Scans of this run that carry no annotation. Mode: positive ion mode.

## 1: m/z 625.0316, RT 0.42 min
477.990;6
540.006;12
558.017;4
622.029;100
623.032;17

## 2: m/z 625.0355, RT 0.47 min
477.990;4
540.006;12
558.017;4
622.029;100
623.032;18

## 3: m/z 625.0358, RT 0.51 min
477.989;4
540.006;12
558.017;4
622.029;100
623.032;17

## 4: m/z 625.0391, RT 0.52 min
477.990;5
540.006;12
558.016;5
622.029;100
623.032;18

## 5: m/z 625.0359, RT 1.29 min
477.990;5
540.006;13
558.016;5
622.029;100
623.031;17

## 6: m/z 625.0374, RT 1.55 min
477.989;5
540.006;13
558.017;5
622.029;100
623.032;17

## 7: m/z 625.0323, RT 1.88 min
477.989;5
540.005;11
558.015;4
622.029;100
623.031;17

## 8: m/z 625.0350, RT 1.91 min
477.990;4
540.006;12
558.018;4
622.029;100
623.032;18

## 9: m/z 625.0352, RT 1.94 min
393.971;3
475.994;3
477.990;5
540.006;13
558.017;4
622.029;100
623.032;18

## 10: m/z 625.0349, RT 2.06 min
477.990;5
540.007;11
558.017;4
622.029;100
623.033;18

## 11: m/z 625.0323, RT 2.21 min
477.989;4
540.006;11
558.017;4
622.029;100
623.031;18

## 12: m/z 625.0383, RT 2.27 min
475.994;3
477.989;6
540.005;12
558.016;5
622.029;100
623.032;18

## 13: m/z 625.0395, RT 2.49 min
477.989;4
540.006;11
558.018;4
622.029;100
623.032;17

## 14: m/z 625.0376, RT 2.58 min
477.988;4
540.006;11
558.015;4
622.029;100
623.032;18

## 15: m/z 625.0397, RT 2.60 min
477.989;5
540.006;12
558.017;4
622.029;100
623.032;18

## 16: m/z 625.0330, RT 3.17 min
475.994;3
477.989;5
540.006;12
558.017;4
622.029;100
623.031;18

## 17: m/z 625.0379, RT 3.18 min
477.989;4
540.006;12
558.016;5
622.029;100
623.032;18

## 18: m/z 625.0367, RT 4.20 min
475.995;3
477.988;4
540.007;11
558.018;4
622.029;100
623.032;17

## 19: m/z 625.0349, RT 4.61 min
477.990;4
540.007;11
558.016;4
622.029;100
623.032;18

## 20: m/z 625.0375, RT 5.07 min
475.993;3
477.989;5
540.006;12
558.017;5
622.029;100
623.032;18

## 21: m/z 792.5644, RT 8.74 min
95.085;7
121.102;4
184.073;17
185.077;3
265.253;4
267.272;5
339.293;8
340.293;4
341.304;7
352.283;8
354.294;3
355.300;3
604.549;6
605.550;100
606.553;52
607.561;13
608.564;4

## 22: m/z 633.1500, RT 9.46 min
223.065;2
224.062;1
225.044;1
285.010;1
287.007;1
299.065;1
300.059;1
301.061;2
355.071;1
356.075;2
357.070;3
358.068;1
361.024;1
633.149;100

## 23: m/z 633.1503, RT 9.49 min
223.064;3
287.001;2
300.067;2
357.068;4
361.034;2
633.150;100

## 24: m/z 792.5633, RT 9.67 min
135.112;3
155.011;4
184.073;14
247.241;3
265.250;5
267.265;6
339.287;6
341.307;6
352.284;6
354.299;4
604.541;4
605.550;100
606.553;45
607.558;10

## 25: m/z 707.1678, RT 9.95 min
707.167;100

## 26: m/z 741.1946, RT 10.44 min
147.065;14
149.044;29
167.055;24
184.073;11
221.083;10
225.041;24
226.041;5
239.094;34
240.107;6
266.996;6
281.050;21
282.051;6
283.045;5
285.010;10
299.062;100
300.061;27
301.060;13
341.018;12
344.975;14
346.975;6
355.069;18
359.028;36
360.028;14
361.032;12
415.036;24
416.031;8
429.092;12
503.108;7

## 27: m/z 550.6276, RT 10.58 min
550.627;100

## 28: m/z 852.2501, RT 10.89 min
167.055;10
223.061;27
224.074;7
225.044;18
267.003;8
281.051;12
283.057;8
285.010;29
287.008;8
295.897;15
299.064;34
300.064;20
355.069;100
356.073;32
357.071;20
359.029;30
371.098;29
373.077;14
429.087;24
430.084;8

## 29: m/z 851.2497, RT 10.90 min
223.064;17
281.053;20
285.011;16
295.895;23
299.062;66
355.070;100
356.067;40
359.033;35
371.096;29
430.098;18
551.501;19
731.620;16

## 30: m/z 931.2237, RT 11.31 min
929.226;100
931.225;66

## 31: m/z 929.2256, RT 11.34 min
223.060;2
225.047;2
267.001;1
281.054;1
285.007;2
287.005;1
299.067;3
301.055;2
355.069;8
356.068;5
357.069;4
358.060;1
359.027;6
360.031;3
371.099;3
372.102;2
373.106;1
415.045;1
429.089;2
430.088;1
431.087;3
731.613;1
757.639;2
758.630;2
929.224;100

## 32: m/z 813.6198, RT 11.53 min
439.380;4
551.506;5
573.488;4
745.633;100
746.633;55
747.636;14

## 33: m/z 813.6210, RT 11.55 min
467.407;5
745.633;100
746.639;61
747.634;15
757.636;4

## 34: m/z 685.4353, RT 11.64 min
685.437;100

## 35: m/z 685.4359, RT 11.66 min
685.326;2
685.437;100
685.568;1

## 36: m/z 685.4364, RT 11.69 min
685.437;100

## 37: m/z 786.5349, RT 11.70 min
123.090;11
124.088;100
125.083;18
127.088;7
551.326;4
607.400;4
663.446;6

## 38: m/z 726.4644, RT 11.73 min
685.436;100
686.439;50
687.442;11

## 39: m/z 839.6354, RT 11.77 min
467.409;6
522.461;4
771.652;100
772.650;61
773.645;11

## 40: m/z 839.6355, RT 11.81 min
577.506;4
771.650;100
772.654;62
773.654;15
774.659;4

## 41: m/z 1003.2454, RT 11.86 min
225.043;3
227.039;3
281.049;4
285.008;6
297.082;3
299.063;10
300.059;4
301.057;3
355.073;20
356.070;14
357.068;12
359.030;8
360.026;5
361.026;9
371.100;15
372.102;5
373.089;4
429.092;6
430.092;13
431.089;6
432.093;3
445.123;6
446.128;3
447.115;3
745.651;3
771.650;8
772.644;3
1003.245;100

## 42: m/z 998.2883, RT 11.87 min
223.064;23
224.063;6
225.047;7
239.094;6
266.995;7
281.049;11
285.013;11
297.086;6
299.061;34
300.064;11
341.017;11
355.071;100
356.074;54
357.064;17
359.030;37
360.031;9
361.040;8
371.103;36
372.101;26
373.091;14
415.043;6
429.089;41
430.092;18
431.094;9
445.120;19
447.114;10
504.108;8
771.653;15

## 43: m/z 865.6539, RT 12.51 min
319.230;5
587.473;4
797.662;100
798.672;57
799.674;12

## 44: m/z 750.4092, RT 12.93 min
152.967;5
709.383;100
710.382;56
711.381;71
712.383;14
713.387;4

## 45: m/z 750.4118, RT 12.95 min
317.876;5
709.380;100
710.388;59
711.382;59
712.382;12

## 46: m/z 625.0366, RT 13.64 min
477.989;5
540.005;11
558.017;5
622.029;100
623.032;18

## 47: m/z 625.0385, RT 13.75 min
477.989;4
540.006;11
558.018;4
622.029;100
623.032;18

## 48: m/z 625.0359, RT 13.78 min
393.971;3
475.993;3
477.990;5
540.006;13
558.017;5
622.029;100
623.032;18

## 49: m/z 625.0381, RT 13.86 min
477.989;5
540.006;11
558.016;4
622.029;100
623.032;19

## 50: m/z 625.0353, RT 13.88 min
477.990;4
540.006;12
558.016;5
622.029;100
623.032;18

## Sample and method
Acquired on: maXis
Sample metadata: method: C18 reverse phase, positive ESI, maXis Impact; run type: blank
Dataset: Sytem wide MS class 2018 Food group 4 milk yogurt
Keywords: yogurt, milk, food, GFOP
